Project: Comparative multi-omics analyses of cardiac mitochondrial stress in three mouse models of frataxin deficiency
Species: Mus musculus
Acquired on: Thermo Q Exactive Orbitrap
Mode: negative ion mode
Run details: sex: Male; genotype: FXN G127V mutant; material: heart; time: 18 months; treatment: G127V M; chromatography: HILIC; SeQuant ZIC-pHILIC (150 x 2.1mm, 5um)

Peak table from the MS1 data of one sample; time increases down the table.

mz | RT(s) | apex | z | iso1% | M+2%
267.072 | 704 | 1.0e5 | - | - | -
231.062 | 704 | 7.7e4 | - | - | -
289.026 | 704 | 7.5e4 | - | - | -
143.976 | 704 | 5.6e4 | - | - | -
89.027 | 704 | 4.3e4 | - | - | -
303.023 | 704 | 3.3e4 | - | - | -
125.900 | 704 | 3.0e4 | - | - | -
256.236 | 704 | 2.4e4 | - | - | -
168.005 | 704 | 2.3e4 | - | - | -
259.057 | 704 | 2.1e4 | - | - | -
442.056 | 704 | 2.0e4 | - | - | -
247.971 | 704 | 2.0e4 | - | - | -
214.021 | 706 | 5.4e4 | - | - | -
110.985 | 706 | 4.4e4 | - | - | -
132.040 | 706 | 3.9e4 | - | - | -
279.027 | 706 | 3.3e4 | - | - | -
177.048 | 706 | 1.8e4 | - | - | -
187.072 | 706 | 1.6e4 | - | - | -
162.056 | 706 | 1.4e4 | - | - | -
442.069 | 707 | 1.3e5 | 1 | 20 | -
309.031 | 707 | 1.2e5 | - | - | -
436.052 | 707 | 9.1e4 | - | - | -
274.104 | 707 | 6.9e4 | - | - | -
115.921 | 707 | 6.8e4 | - | - | -
265.067 | 707 | 5.6e4 | - | - | -
251.989 | 707 | 5.1e4 | - | - | -
464.051 | 707 | 4.4e4 | - | - | -
154.026 | 707 | 4.1e4 | - | - | -
309.019 | 707 | 3.5e4 | - | - | -
132.041 | 707 | 3.1e4 | - | - | -
480.015 | 707 | 2.9e4 | - | - | -
444.045 | 707 | 2.7e4 | - | - | -
116.007 | 707 | 2.7e4 | - | - | -
131.823 | 707 | 2.1e4 | - | - | -
407.008 | 707 | 1.9e4 | - | - | -
153.056 | 707 | 1.9e4 | - | - | -
163.061 | 707 | 1.8e4 | - | - | -
380.086 | 707 | 1.7e4 | - | - | -
231.955 | 708 | 9.0e4 | - | - | -
636.198 | 708 | 8.9e4 | 1 | 23 | -
458.033 | 708 | 3.9e4 | - | - | -
303.014 | 708 | 3.2e4 | - | - | -
115.023 | 708 | 2.4e4 | - | - | -
263.035 | 708 | 2.1e4 | - | - | -
157.025 | 708 | 2.0e4 | - | - | -
125.044 | 708 | 1.9e4 | - | - | -
118.030 | 708 | 1.7e4 | - | - | -
188.035 | 708 | 1.6e4 | - | - | -
229.998 | 709 | 7.2e4 | - | - | -
563.182 | 709 | 4.5e4 | - | - | -
324.996 | 709 | 3.9e4 | - | - | -
173.045 | 709 | 3.6e4 | - | - | -
162.041 | 709 | 3.3e4 | - | - | -
170.082 | 709 | 1.9e4 | - | - | -
191.010 | 709 | 1.7e4 | - | - | -
217.083 | 709 | 1.5e4 | - | - | -
144.981 | 709 | 1.3e4 | - | - | -
138.031 | 711 | 5.1e4 | - | - | -
217.007 | 711 | 4.8e4 | - | - | -
331.013 | 711 | 4.4e4 | - | - | -
503.161 | 711 | 3.6e4 | - | - | -
149.988 | 711 | 2.4e4 | - | - | -
305.995 | 711 | 1.9e4 | - | - | -
243.062 | 711 | 1.8e4 | - | - | -
144.045 | 711 | 1.5e4 | - | - | -
96.020 | 711 | 1.4e4 | - | - | -
134.894 | 712 | 9.5e4 | - | - | -
247.049 | 712 | 8.3e4 | - | - | -
236.015 | 712 | 8.2e4 | - | - | -
189.989 | 712 | 3.5e4 | - | - | -
230.022 | 712 | 3.5e4 | - | - | -
468.129 | 712 | 3.4e4 | - | - | -
312.002 | 712 | 2.2e4 | - | - | -
125.047 | 712 | 2.1e4 | - | - | -
109.008 | 712 | 1.7e4 | - | - | -
128.018 | 712 | 1.5e4 | - | - | -
174.992 | 713 | 6.0e4 | - | - | -
242.052 | 713 | 5.8e4 | - | - | -
261.073 | 713 | 4.7e4 | - | - | -
136.891 | 713 | 2.7e4 | - | - | -
116.972 | 713 | 2.4e4 | - | - | -
278.981 | 713 | 2.3e4 | - | - | -
132.982 | 713 | 2.0e4 | - | - | -
326.026 | 715 | 1.1e5 | - | - | -
217.030 | 715 | 1.0e5 | - | - | -
194.906 | 715 | 9.0e4 | - | - | -
225.061 | 715 | 8.9e4 | - | - | -
99.006 | 715 | 8.5e4 | - | - | -
116.928 | 715 | 6.7e4 | - | - | -
99.045 | 715 | 3.4e4 | - | - | -
218.006 | 715 | 3.2e4 | - | - | -
283.029 | 715 | 3.0e4 | - | - | -
223.020 | 715 | 2.8e4 | - | - | -
185.057 | 715 | 1.9e4 | - | - | -
92.034 | 715 | 1.6e4 | - | - | -
78.959 | 716 | 1.2e5 | - | - | -
382.101 | 716 | 1.2e5 | - | - | -
203.023 | 716 | 4.9e4 | - | - | -
335.012 | 716 | 4.3e4 | - | - | -
357.104 | 716 | 4.3e4 | - | - | -
560.079 | 716 | 3.4e4 | - | - | -
149.988 | 716 | 3.1e4 | - | - | -
137.003 | 716 | 2.3e4 | - | - | -
540.052 | 716 | 2.2e4 | - | - | -
89.002 | 716 | 2.2e4 | - | - | -
274.991 | 716 | 2.1e4 | - | - | -
119.030 | 716 | 2.1e4 | - | - | -
121.004 | 716 | 2.0e4 | - | - | -
112.048 | 716 | 1.8e4 | - | - | -
480.112 | 717 | 9.6e4 | - | - | -
478.090 | 717 | 7.0e4 | - | - | -
143.108 | 717 | 5.1e4 | - | - | -
554.113 | 717 | 5.1e4 | - | - | -
260.089 | 717 | 4.8e4 | - | - | -
212.962 | 717 | 4.2e4 | - | - | -
675.174 | 717 | 4.0e4 | - | - | -
318.059 | 717 | 3.1e4 | - | - | -
228.965 | 717 | 2.9e4 | - | - | -
296.021 | 717 | 2.8e4 | - | - | -
333.059 | 717 | 2.5e4 | - | - | -
432.102 | 717 | 2.3e4 | - | - | -
128.072 | 717 | 2.1e4 | - | - | -
89.028 | 717 | 1.7e4 | - | - | -
518.069 | 718 | 9.1e4 | - | - | -
171.065 | 718 | 8.3e4 | - | - | -
258.038 | 718 | 8.2e4 | - | - | -
351.070 | 718 | 5.9e4 | - | - | -
328.995 | 718 | 4.8e4 | - | - | -
281.045 | 718 | 3.9e4 | - | - | -
116.983 | 718 | 3.8e4 | - | - | -
372.070 | 718 | 3.1e4 | - | - | -
472.062 | 718 | 2.9e4 | - | - | -
194.046 | 718 | 2.3e4 | - | - | -
151.026 | 718 | 1.9e4 | - | - | -
122.976 | 718 | 1.8e4 | - | - | -
71.014 | 720 | 1.0e5 | - | - | -
268.983 | 720 | 7.1e4 | - | - | -
189.030 | 720 | 3.5e4 | - | - | -
486.043 | 720 | 3.3e4 | - | - | -
268.937 | 720 | 3.2e4 | - | - | -
348.909 | 720 | 2.3e4 | - | - | -
89.046 | 720 | 2.2e4 | - | - | -
139.023 | 720 | 1.8e4 | - | - | -
163.051 | 720 | 1.8e4 | - | - | -
195.041 | 720 | 1.6e4 | - | - | -
425.010 | 720 | 1.5e4 | - | - | -
366.965 | 721 | 7.5e4 | - | - | -
271.931 | 721 | 7.1e4 | - | - | -
384.976 | 721 | 6.2e4 | - | - | -
300.049 | 721 | 5.9e4 | - | - | -
171.019 | 721 | 4.7e4 | - | - | -
558.997 | 721 | 4.3e4 | - | - | -
261.001 | 721 | 4.1e4 | - | - | -
157.014 | 721 | 3.9e4 | - | - | -
423.007 | 721 | 2.5e4 | - | - | -
163.004 | 721 | 2.5e4 | - | - | -
371.019 | 721 | 2.3e4 | - | - | -
386.984 | 721 | 2.0e4 | - | - | -
112.056 | 721 | 1.7e4 | - | - | -
217.119 | 721 | 1.7e4 | - | - | -
475.062 | 721 | 1.7e4 | - | - | -
188.035 | 721 | 1.6e4 | - | - | -
213.026 | 721 | 1.4e4 | - | - | -
709.030 | 722 | 8.9e4 | - | - | -
538.978 | 722 | 6.8e4 | - | - | -
334.007 | 722 | 5.8e4 | - | - | -
382.047 | 722 | 3.5e4 | - | - | -
85.757 | 722 | 3.1e4 | - | - | -
250.973 | 722 | 2.9e4 | - | - | -
678.034 | 722 | 2.8e4 | - | - | -
430.052 | 722 | 2.6e4 | - | - | -
313.018 | 722 | 2.2e4 | - | - | -
172.098 | 722 | 2.0e4 | - | - | -
144.038 | 722 | 1.9e4 | - | - | -
254.013 | 722 | 1.8e4 | - | - | -
145.041 | 722 | 1.7e4 | - | - | -
284.267 | 722 | 1.7e4 | - | - | -
157.025 | 722 | 1.7e4 | - | - | -
115.076 | 723 | 4.8e4 | - | - | -
506.021 | 723 | 4.7e4 | - | - | -
468.032 | 723 | 4.2e4 | - | - | -
234.002 | 723 | 3.2e4 | - | - | -
310.994 | 723 | 3.0e4 | - | - | -
351.006 | 723 | 3.0e4 | - | - | -
168.066 | 723 | 2.6e4 | - | - | -
440.987 | 723 | 2.5e4 | - | - | -
828.066 | 723 | 2.4e4 | - | - | -
192.989 | 723 | 2.3e4 | - | - | -
125.900 | 723 | 2.2e4 | - | - | -
268.974 | 723 | 2.1e4 | - | - | -
125.047 | 723 | 2.1e4 | - | - | -
191.035 | 723 | 1.9e4 | - | - | -
154.993 | 723 | 1.8e4 | - | - | -
105.038 | 723 | 1.8e4 | - | - | -
114.936 | 725 | 9.2e4 | - | - | -
390.044 | 725 | 5.2e4 | - | - | -
573.039 | 725 | 3.5e4 | - | - | -
595.021 | 725 | 2.7e4 | - | - | -
189.040 | 725 | 2.4e4 | - | - | -
326.988 | 725 | 2.3e4 | - | - | -
252.997 | 725 | 2.2e4 | - | - | -
205.072 | 725 | 1.8e4 | - | - | -
158.127 | 725 | 1.5e4 | - | - | -
171.012 | 726 | 1.2e5 | - | - | -
448.113 | 726 | 1.0e5 | 1 | 22 | -
415.041 | 726 | 4.0e4 | - | - | -
182.046 | 726 | 3.8e4 | - | - | -
211.001 | 726 | 3.3e4 | - | - | -
731.011 | 726 | 3.3e4 | - | - | -
730.078 | 726 | 3.0e4 | - | - | -
127.034 | 726 | 2.0e4 | - | - | -
281.031 | 726 | 1.9e4 | - | - | -
175.051 | 726 | 1.9e4 | - | - | -
175.038 | 726 | 1.8e4 | - | - | -
182.013 | 727 | 5.6e4 | - | - | -
141.019 | 727 | 4.2e4 | - | - | -
171.041 | 727 | 3.4e4 | - | - | -
620.126 | 727 | 2.5e4 | - | - | -
174.048 | 727 | 2.2e4 | - | - | -
263.035 | 727 | 2.2e4 | - | - | -
131.054 | 727 | 2.1e4 | - | - | -
154.975 | 727 | 2.1e4 | - | - | -
114.030 | 727 | 2.0e4 | - | - | -
174.032 | 728 | 2.4e4 | - | - | -
348.059 | 728 | 2.2e4 | - | - | -
177.047 | 728 | 1.9e4 | - | - | -
144.045 | 728 | 1.6e4 | - | - | -
127.076 | 728 | 1.3e4 | - | - | -
197.056 | 728 | 1.3e4 | - | - | -
222.015 | 730 | 4.4e4 | - | - | -
337.055 | 730 | 3.3e4 | - | - | -
554.055 | 730 | 2.9e4 | - | - | -
130.014 | 730 | 2.1e4 | - | - | -
256.236 | 730 | 1.8e4 | - | - | -
143.054 | 730 | 1.8e4 | - | - | -
382.041 | 731 | 1.1e5 | - | - | -
475.046 | 731 | 5.4e4 | - | - | -
485.057 | 731 | 3.0e4 | - | - | -
133.041 | 731 | 2.0e4 | - | - | -
319.043 | 731 | 1.7e4 | - | - | -
404.024 | 732 | 3.8e4 | - | - | -
149.988 | 732 | 2.4e4 | - | - | -
253.093 | 732 | 2.0e4 | - | - | -
129.970 | 732 | 1.6e4 | - | - | -
110.044 | 732 | 1.4e4 | - | - | -
127.999 | 734 | 7.5e4 | - | - | -
177.048 | 734 | 2.2e4 | - | - | -
384.078 | 734 | 1.7e4 | - | - | -
105.038 | 734 | 1.5e4 | - | - | -
283.060 | 734 | 1.5e4 | - | - | -
332.075 | 734 | 1.4e4 | - | - | -
313.044 | 735 | 7.3e4 | - | - | -
366.067 | 735 | 4.5e4 | - | - | -
598.036 | 735 | 4.1e4 | - | - | -
152.010 | 735 | 3.9e4 | - | - | -
325.014 | 736 | 7.2e4 | - | - | -
421.064 | 736 | 5.5e4 | - | - | -
150.991 | 736 | 4.9e4 | - | - | -
514.068 | 736 | 3.8e4 | - | - | -
534.065 | 736 | 3.2e4 | - | - | -
191.010 | 736 | 3.0e4 | - | - | -
116.972 | 736 | 2.0e4 | - | - | -
114.002 | 736 | 1.7e4 | - | - | -
241.217 | 736 | 1.5e4 | - | - | -
180.041 | 736 | 1.5e4 | - | - | -
232.010 | 737 | 1.2e5 | - | - | -
294.083 | 737 | 6.6e4 | - | - | -
533.066 | 737 | 4.9e4 | - | - | -
120.981 | 737 | 3.8e4 | - | - | -
177.034 | 737 | 2.1e4 | - | - | -
277.057 | 737 | 1.9e4 | - | - | -
185.045 | 737 | 1.9e4 | - | - | -
273.038 | 737 | 1.6e4 | - | - | -
147.035 | 737 | 1.6e4 | - | - | -
132.982 | 737 | 1.5e4 | - | - | -
110.001 | 737 | 1.5e4 | - | - | -
119.031 | 737 | 1.4e4 | - | - | -
193.062 | 737 | 1.4e4 | - | - | -
156.998 | 737 | 1.2e4 | - | - | -
637.057 | 739 | 9.3e4 | - | - | -
515.055 | 739 | 7.6e4 | - | - | -
659.040 | 739 | 3.3e4 | - | - | -
750.056 | 739 | 2.5e4 | - | - | -
162.077 | 739 | 2.2e4 | - | - | -
325.032 | 739 | 2.1e4 | - | - | -
85.029 | 740 | 1.1e5 | - | - | -
613.139 | 740 | 1.1e5 | 1 | 28 | -
210.033 | 740 | 7.5e4 | - | - | -
508.011 | 740 | 6.9e4 | 1 | 26 | -
853.050 | 740 | 4.6e4 | - | - | -
202.026 | 740 | 4.2e4 | - | - | -
409.043 | 740 | 3.7e4 | - | - | -
151.514 | 740 | 3.0e4 | - | - | -
387.117 | 740 | 2.7e4 | - | - | -
523.990 | 740 | 2.7e4 | - | - | -
130.998 | 740 | 2.5e4 | - | - | -
150.042 | 740 | 2.2e4 | - | - | -
530.007 | 740 | 1.7e4 | - | - | -
129.024 | 740 | 1.6e4 | - | - | -
166.054 | 740 | 1.5e4 | - | - | -
228.944 | 740 | 1.4e4 | - | - | -
448.004 | 741 | 1.2e5 | 1 | 13 | -
165.040 | 741 | 1.0e5 | - | - | -
361.018 | 741 | 1.0e5 | - | - | -
127.999 | 741 | 7.5e4 | - | - | -
453.065 | 741 | 2.3e4 | - | - | -
273.023 | 741 | 1.8e4 | - | - | -
168.991 | 743 | 9.5e4 | - | - | -
316.034 | 743 | 8.4e4 | - | - | -
270.102 | 743 | 6.5e4 | - | - | -
435.054 | 743 | 3.5e4 | - | - | -
203.067 | 743 | 2.6e4 | - | - | -
163.051 | 743 | 1.7e4 | - | - | -
391.033 | 743 | 1.7e4 | - | - | -
379.028 | 744 | 5.6e4 | - | - | -
185.118 | 744 | 2.1e4 | - | - | -
666.063 | 744 | 1.8e4 | - | - | -
208.054 | 744 | 1.7e4 | - | - | -
143.021 | 744 | 1.6e4 | - | - | -
213.026 | 744 | 1.2e4 | - | - | -
134.895 | 745 | 7.3e4 | - | - | -
150.001 | 745 | 4.0e4 | - | - | -
112.012 | 745 | 2.9e4 | - | - | -
665.214 | 745 | 2.8e4 | - | - | -
194.906 | 745 | 2.6e4 | - | - | -
261.016 | 745 | 2.2e4 | - | - | -
136.892 | 745 | 2.2e4 | - | - | -
119.039 | 745 | 2.1e4 | - | - | -
204.051 | 745 | 1.8e4 | - | - | -
188.035 | 745 | 1.4e4 | - | - | -
179.014 | 746 | 1.0e5 | - | - | -
628.055 | 746 | 5.9e4 | - | - | -
186.041 | 746 | 4.2e4 | - | - | -
83.014 | 746 | 3.4e4 | - | - | -
223.020 | 746 | 2.0e4 | - | - | -
158.127 | 746 | 1.9e4 | - | - | -
299.006 | 746 | 1.9e4 | - | - | -
211.035 | 746 | 1.8e4 | - | - | -
350.055 | 746 | 1.5e4 | - | - | -
290.034 | 748 | 1.0e5 | - | - | -
369.021 | 748 | 4.9e4 | - | - | -
467.035 | 748 | 3.4e4 | - | - | -
774.068 | 748 | 3.3e4 | - | - | -
231.027 | 748 | 2.3e4 | - | - | -
182.009 | 748 | 2.2e4 | - | - | -
119.030 | 748 | 1.9e4 | - | - | -
204.999 | 748 | 1.7e4 | - | - | -
144.981 | 748 | 1.7e4 | - | - | -
89.028 | 748 | 1.7e4 | - | - | -
421.039 | 749 | 6.4e4 | - | - | -
427.052 | 749 | 4.2e4 | - | - | -
439.049 | 749 | 3.8e4 | - | - | -
545.981 | 749 | 3.4e4 | - | - | -
193.035 | 749 | 2.9e4 | - | - | -
192.066 | 749 | 2.6e4 | - | - | -
138.028 | 749 | 1.5e4 | - | - | -
485.101 | 750 | 1.2e5 | 1 | 25 | -
242.047 | 750 | 6.1e4 | - | - | -
643.958 | 750 | 4.8e4 | - | - | -
610.165 | 750 | 4.0e4 | - | - | -
273.007 | 750 | 3.9e4 | - | - | -
252.018 | 750 | 3.2e4 | - | - | -
564.974 | 750 | 3.0e4 | - | - | -
199.022 | 750 | 2.7e4 | - | - | -
159.102 | 750 | 2.1e4 | - | - | -
111.028 | 750 | 2.1e4 | - | - | -
523.998 | 752 | 1.3e5 | - | - | -
322.000 | 752 | 1.0e5 | - | - | -
236.978 | 752 | 9.1e4 | - | - | -
138.980 | 752 | 7.3e4 | - | - | -
135.050 | 752 | 7.1e4 | - | - | -
189.052 | 752 | 6.1e4 | - | - | -
341.004 | 752 | 5.9e4 | - | - | -
266.968 | 752 | 4.8e4 | - | - | -
171.139 | 752 | 3.4e4 | - | - | -
421.005 | 752 | 3.3e4 | - | - | -
190.051 | 752 | 2.7e4 | - | - | -
128.010 | 752 | 2.5e4 | - | - | -
402.995 | 753 | 7.4e4 | - | - | -
366.960 | 753 | 6.7e4 | - | - | -
342.989 | 753 | 6.0e4 | - | - | -
621.975 | 753 | 5.0e4 | - | - | -
424.965 | 753 | 5.0e4 | - | - | -
131.091 | 753 | 3.1e4 | - | - | -
169.098 | 753 | 2.3e4 | - | - | -
162.056 | 753 | 2.2e4 | - | - | -
180.041 | 753 | 1.9e4 | - | - | -
194.935 | 754 | 1.2e5 | - | - | -
298.069 | 754 | 9.3e4 | - | - | -
123.056 | 754 | 8.1e4 | - | - | -
117.011 | 754 | 7.3e4 | - | - | -
117.027 | 754 | 6.9e4 | - | - | -
624.801 | 754 | 4.3e4 | - | - | -
166.014 | 754 | 3.2e4 | - | - | -
149.988 | 754 | 2.5e4 | - | - | -
203.104 | 755 | 1.1e5 | - | - | -
127.004 | 755 | 7.9e4 | - | - | -
236.957 | 755 | 5.4e4 | - | - | -
237.988 | 755 | 4.7e4 | - | - | -
154.975 | 755 | 4.2e4 | - | - | -
